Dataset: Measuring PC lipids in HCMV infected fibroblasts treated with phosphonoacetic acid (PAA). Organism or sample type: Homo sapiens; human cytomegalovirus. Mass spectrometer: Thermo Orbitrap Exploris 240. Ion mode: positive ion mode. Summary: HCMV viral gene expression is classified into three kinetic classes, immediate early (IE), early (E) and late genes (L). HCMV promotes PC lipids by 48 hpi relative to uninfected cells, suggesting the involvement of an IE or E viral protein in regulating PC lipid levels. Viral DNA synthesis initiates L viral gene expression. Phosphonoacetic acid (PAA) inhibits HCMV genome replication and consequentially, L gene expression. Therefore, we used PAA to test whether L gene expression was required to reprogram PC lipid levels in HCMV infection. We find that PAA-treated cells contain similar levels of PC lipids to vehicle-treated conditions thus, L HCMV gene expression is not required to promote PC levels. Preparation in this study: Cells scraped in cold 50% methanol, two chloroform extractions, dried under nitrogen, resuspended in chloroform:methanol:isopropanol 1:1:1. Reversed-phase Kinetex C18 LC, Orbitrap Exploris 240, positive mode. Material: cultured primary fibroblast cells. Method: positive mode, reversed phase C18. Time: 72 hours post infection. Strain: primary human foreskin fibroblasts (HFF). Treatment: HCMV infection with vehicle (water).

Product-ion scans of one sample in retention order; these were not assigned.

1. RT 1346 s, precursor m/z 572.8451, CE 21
mz	Int.
132.873	49.4
138.043	44.7
164.921	85.5
172.941	46.2
217.145	43.8
253.098	44.6
285.131	51.7
300.896	100.0
354.034	43.8
361.855	50.3
436.872	68.1

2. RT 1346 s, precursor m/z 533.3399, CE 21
mz	Int.
133.086	27.2
142.115	20.9
142.979	18.2
214.763	21.5
259.249	21.3
324.358	19.0
370.803	19.7
390.655	22.0
427.003	20.3
443.316	18.7
524.827	22.5
533.341	100.0

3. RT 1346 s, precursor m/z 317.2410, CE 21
mz	Int.
79.888	18.9
102.128	100.0
108.136	17.0
128.025	21.4
138.880	17.0
179.229	16.5
180.895	43.5
185.925	16.5
303.343	19.4

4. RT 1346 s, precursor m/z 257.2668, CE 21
mz	Int.
119.851	2.4
124.025	2.2
136.154	2.6
195.012	6.7
210.193	2.1
251.235	2.8
257.267	100.0

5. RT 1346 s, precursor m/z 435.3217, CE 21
mz	Int.
99.125	85.8
102.049	89.5
116.031	100.0
120.834	91.8
225.155	99.4
323.766	93.4

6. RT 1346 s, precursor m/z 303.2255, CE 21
mz	Int.
102.128	100.0
225.920	26.8
232.266	23.2

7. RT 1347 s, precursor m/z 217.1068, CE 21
mz	Int.
74.963	7.3
93.103	7.2
108.081	8.4
130.169	7.2
155.070	18.7
173.081	21.0
197.002	7.2
199.188	12.0
217.106	100.0

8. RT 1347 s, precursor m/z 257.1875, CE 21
mz	Int.
143.819	2.7
167.145	2.6
195.013	4.2
196.005	3.5
212.973	2.9
257.187	100.0

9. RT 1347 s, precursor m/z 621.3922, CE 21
mz	Int.
133.086	18.4
135.040	17.2
191.071	17.3
227.050	18.0
261.816	18.4
328.287	19.4
395.409	19.6
399.039	19.0
503.519	18.9
621.392	100.0

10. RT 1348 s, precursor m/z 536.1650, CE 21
mz	Int.
62.069	26.1
83.041	24.8
95.967	22.0
105.053	24.7
143.118	24.5
251.050	29.2
299.062	44.0
415.037	37.9
536.165	100.0

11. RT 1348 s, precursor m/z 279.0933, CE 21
mz	Int.
57.070	3.8
71.086	5.8
83.066	3.1
149.023	100.0
161.846	3.5
167.034	33.4
279.093	30.9

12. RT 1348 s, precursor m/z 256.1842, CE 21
mz	Int.
120.003	0.8
194.009	10.2
256.184	100.0

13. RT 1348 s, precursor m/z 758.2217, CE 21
mz	Int.
149.045	6.4
153.864	2.2
184.073	7.4
209.864	2.8
221.085	6.1
224.245	2.3
225.043	2.7
239.095	3.9
281.051	17.7
295.103	3.8
299.061	25.8
341.017	3.7
344.978	2.7
355.070	12.3
359.028	10.4
415.035	11.0
429.088	13.7
443.999	2.3
503.106	11.3
550.655	2.8
758.221	100.0

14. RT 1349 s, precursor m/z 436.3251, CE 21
mz	Int.
63.083	18.8
96.073	26.8
158.964	21.3
164.921	100.0
164.929	22.6
169.157	24.8
243.188	20.9
252.858	22.9
300.896	43.4
326.083	23.9

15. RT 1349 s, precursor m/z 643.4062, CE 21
mz	Int.
201.928	46.0
286.848	45.3
643.403	100.0

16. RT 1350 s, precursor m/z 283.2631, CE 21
mz	Int.
57.060	23.6
58.988	26.0
59.896	31.7
72.065	29.3
85.030	25.7
133.086	26.0
153.047	27.0
199.217	27.0
266.711	27.5
283.263	100.0

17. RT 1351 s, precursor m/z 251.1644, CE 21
mz	Int.
163.140	12.1
171.015	12.2
203.085	62.7
204.868	12.0
251.164	100.0

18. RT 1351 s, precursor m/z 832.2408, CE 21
mz	Int.
123.938	5.4
133.086	6.9
203.071	5.0
221.084	8.6
239.096	7.0
281.051	8.3
285.009	7.5
299.062	13.7
355.070	41.8
359.029	10.6
415.036	7.3
429.088	9.5
485.425	5.2
499.782	4.7
832.240	100.0

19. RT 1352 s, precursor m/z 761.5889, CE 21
mz	Int.
112.876	20.1
137.925	18.7
160.107	21.5
184.074	100.0
198.218	18.4
202.078	96.0
203.081	22.5
210.103	20.9
281.051	20.5
299.062	33.0
301.060	29.6
346.982	23.1
360.029	23.4
362.024	22.1
458.702	18.9
639.792	21.6
743.656	22.5
761.589	55.4

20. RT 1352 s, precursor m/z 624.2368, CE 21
mz	Int.
156.026	17.8
202.077	100.0
239.095	29.9
295.103	19.3
298.013	17.3
369.121	17.4
420.758	18.8
624.234	36.1

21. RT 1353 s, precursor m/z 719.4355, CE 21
mz	Int.
75.967	18.7
105.950	21.5
191.929	20.8
202.078	100.0
213.828	21.6
333.672	24.4
501.848	22.2
595.341	20.3

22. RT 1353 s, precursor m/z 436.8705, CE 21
mz	Int.
91.876	14.4
146.100	15.8
164.920	91.9
166.205	19.1
202.078	100.0
300.895	41.0
308.360	15.0
342.823	23.4
436.870	27.9

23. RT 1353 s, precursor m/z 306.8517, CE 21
mz	Int.
58.894	8.6
78.950	7.7
160.052	8.0
164.920	59.1
190.008	7.6
202.077	60.0
208.112	8.5
306.852	100.0

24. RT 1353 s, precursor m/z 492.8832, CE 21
mz	Int.
85.101	3.3
102.128	100.0
103.131	6.4
158.964	5.2
164.121	2.0
202.078	10.5
316.167	2.1
492.884	2.6

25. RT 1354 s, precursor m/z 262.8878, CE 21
mz	Int.
64.079	20.2
142.938	44.7
143.012	16.8
164.921	85.7
202.078	100.0
255.175	19.7
262.887	22.1

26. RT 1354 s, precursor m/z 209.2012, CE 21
mz	Int.
149.023	2.2
202.090	1.3
209.201	100.0

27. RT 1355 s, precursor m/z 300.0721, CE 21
mz	Int.
55.028	14.5
164.920	39.9
180.894	32.6
194.009	66.4
240.981	13.7
286.001	15.3
300.073	100.0

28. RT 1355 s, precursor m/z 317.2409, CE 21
mz	Int.
102.128	89.1
120.003	22.7
190.875	18.3
203.086	100.0
224.941	18.5
310.099	17.7

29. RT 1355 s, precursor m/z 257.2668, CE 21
mz	Int.
100.962	2.9
130.982	3.8
195.011	4.0
257.267	100.0

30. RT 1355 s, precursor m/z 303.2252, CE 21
mz	Int.
56.012	15.5
66.100	20.6
83.010	17.3
102.128	100.0
137.178	17.0
198.226	16.6
225.195	16.5
242.863	17.3

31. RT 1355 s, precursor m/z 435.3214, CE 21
mz	Int.
57.622	85.5
75.788	73.1
83.650	87.0
98.984	100.0
117.110	96.2
219.246	77.0
254.653	85.4

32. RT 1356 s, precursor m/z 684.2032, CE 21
mz	Int.
73.047	9.2
135.902	2.9
141.175	3.0
149.045	4.5
221.085	7.0
225.043	4.9
239.095	5.4
268.768	3.5
281.051	3.5
299.063	5.1
341.018	12.7
355.071	20.4
359.029	19.4
429.089	33.2
574.121	3.6
684.203	100.0

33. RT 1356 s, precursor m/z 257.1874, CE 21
mz	Int.
118.015	3.4
188.165	2.9
195.012	7.6
257.188	100.0

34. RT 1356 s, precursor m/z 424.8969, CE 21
mz	Int.
61.931	32.8
83.019	35.2
133.876	36.5
151.088	33.0
156.120	32.0
158.964	100.0
208.072	33.1
230.878	31.7
395.318	33.1
424.897	65.3

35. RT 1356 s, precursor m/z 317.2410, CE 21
mz	Int.
52.602	80.6
52.716	100.0
58.644	93.9
159.533	91.0
204.305	96.5
278.439	98.8

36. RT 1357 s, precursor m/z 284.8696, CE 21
mz	Int.
55.057	8.5
58.024	8.5
62.009	8.0
80.948	10.9
159.013	7.8
164.921	100.0
202.066	9.1
243.107	8.2
284.870	35.8

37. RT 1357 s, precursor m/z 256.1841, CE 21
mz	Int.
125.107	0.8
186.947	0.7
194.009	14.3
203.938	0.6
226.784	0.7
256.184	100.0

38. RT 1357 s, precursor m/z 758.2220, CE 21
mz	Int.
110.974	2.2
149.045	7.9
175.210	2.6
221.085	5.4
225.043	4.9
239.095	6.7
281.052	13.4
299.062	28.0
319.331	2.7
341.018	6.6
344.975	3.9
355.070	14.5
359.029	11.2
368.000	2.6
368.870	2.6
386.058	2.2
415.037	15.6
429.090	11.5
470.829	2.5
503.108	11.8
503.148	2.6
758.221	100.0

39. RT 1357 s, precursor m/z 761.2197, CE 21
mz	Int.
87.965	10.2
115.046	9.8
184.073	26.0
299.062	12.0
300.062	9.7
346.061	9.2
761.220	100.0

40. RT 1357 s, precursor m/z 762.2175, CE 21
mz	Int.
96.922	17.9
177.116	18.5
184.074	37.4
218.046	18.0
260.090	16.2
330.784	20.1
759.510	22.1
762.219	100.0

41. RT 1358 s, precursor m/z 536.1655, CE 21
mz	Int.
56.985	34.2
58.028	31.1
101.984	29.7
220.025	27.7
281.051	34.2
284.301	29.9
297.063	36.1
299.063	28.3
301.934	26.8
327.246	33.6
431.250	28.0
533.126	30.7
536.167	100.0

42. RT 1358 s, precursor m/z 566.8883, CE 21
mz	Int.
86.991	88.8
523.943	99.0
549.185	100.0

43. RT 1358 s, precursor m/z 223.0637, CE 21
mz	Int.
58.945	21.9
61.087	22.9
64.900	20.3
80.883	20.6
92.110	18.1
94.115	20.7
140.846	19.7
149.024	31.1
164.921	28.5
188.970	20.5
203.085	100.0
205.829	21.8
223.064	92.4

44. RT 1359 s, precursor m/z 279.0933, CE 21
mz	Int.
57.070	15.4
60.962	5.1
149.023	100.0
167.034	36.3
188.240	5.1
210.931	5.6
279.093	38.6

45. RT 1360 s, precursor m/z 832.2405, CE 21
mz	Int.
89.967	5.6
102.994	4.8
108.146	4.7
117.896	4.9
149.045	6.6
175.055	4.9
221.085	11.5
281.052	10.2
299.061	10.9
309.170	5.1
355.069	52.6
415.036	7.1
429.088	8.5
832.242	100.0

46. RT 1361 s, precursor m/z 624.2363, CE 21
mz	Int.
74.027	34.4
75.050	33.3
82.972	35.9
145.084	36.1
157.165	41.9
225.043	40.3
239.095	38.1
295.102	60.3
415.457	34.1
435.981	40.2
444.203	39.6
555.927	36.8
624.236	100.0

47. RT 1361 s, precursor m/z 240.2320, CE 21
mz	Int.
111.998	16.4
136.964	15.8
141.892	16.3
146.021	18.7
161.877	18.8
168.174	18.3
182.966	17.3
203.066	17.1
240.232	100.0

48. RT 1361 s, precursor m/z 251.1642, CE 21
mz	Int.
52.960	10.0
71.915	9.6
163.058	11.3
223.075	15.1
251.164	100.0

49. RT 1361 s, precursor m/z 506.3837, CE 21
mz	Int.
68.988	91.2
116.033	99.7
194.808	100.0
213.812	90.0
216.161	94.3
330.268	98.3

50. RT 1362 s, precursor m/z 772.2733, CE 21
mz	Int.
83.091	54.4
116.965	60.6
131.064	60.0
202.090	100.0
423.127	66.3
441.713	60.4
473.539	62.6
508.253	61.1

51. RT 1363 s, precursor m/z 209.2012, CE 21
mz	Int.
46.907	1.0
52.058	1.0
119.929	1.0
139.965	0.9
145.017	0.9
149.023	2.4
209.201	100.0

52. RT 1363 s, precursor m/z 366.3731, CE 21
mz	Int.
59.491	17.8
61.756	18.9
63.138	20.4
71.449	22.9
72.060	22.1
76.294	18.4
76.318	20.2
80.287	20.0
81.942	20.7
91.743	20.2
95.660	19.2
118.346	20.0
150.270	19.6
199.342	19.8
216.623	19.0
366.373	100.0

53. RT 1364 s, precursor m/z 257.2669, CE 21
mz	Int.
195.012	5.8
203.086	28.8
257.267	100.0

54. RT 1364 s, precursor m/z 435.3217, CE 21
mz	Int.
63.051	100.0
64.053	96.6
80.095	86.5
127.924	88.8
139.818	90.6
150.977	89.7
181.921	81.6
195.862	84.4
302.878	92.5

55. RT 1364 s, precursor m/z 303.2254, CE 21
mz	Int.
62.317	24.6
62.590	25.3
62.668	26.1
75.538	23.7
82.946	25.5
102.128	100.0
104.989	26.1
194.658	25.5

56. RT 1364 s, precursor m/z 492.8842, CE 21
mz	Int.
78.110	3.1
81.940	3.3
85.101	3.9
101.072	3.4
101.076	2.6
102.128	100.0
103.131	4.3
112.018	2.8
138.946	3.0
145.151	2.9
202.078	18.9
207.756	2.7
359.079	3.5
373.402	3.0
431.185	2.9

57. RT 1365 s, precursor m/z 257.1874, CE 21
mz	Int.
50.947	6.5
68.030	5.7
112.038	5.6
189.892	5.6
195.012	9.7
202.078	29.7
242.726	6.5
257.188	100.0

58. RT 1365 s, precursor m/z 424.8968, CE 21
mz	Int.
54.041	18.7
70.013	20.3
103.852	19.1
135.942	20.0
158.964	71.2
191.145	21.7
202.078	100.0
288.923	23.0
424.897	36.1

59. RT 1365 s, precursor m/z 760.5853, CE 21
mz	Int.
108.126	14.0
149.045	20.3
168.976	14.7
184.073	100.0
202.077	97.1
225.043	12.3
239.094	26.5
281.051	30.1
285.010	12.6
299.062	49.3
301.060	34.4
355.072	18.9
359.028	13.8
417.034	33.2
431.086	26.5
504.103	13.5
505.107	23.6
520.569	14.6
527.312	12.7
564.020	17.0
622.150	12.9
760.585	40.8

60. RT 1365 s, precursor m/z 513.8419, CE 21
mz	Int.
95.105	16.7
202.078	100.0
203.084	21.9
260.953	13.7
377.415	15.6
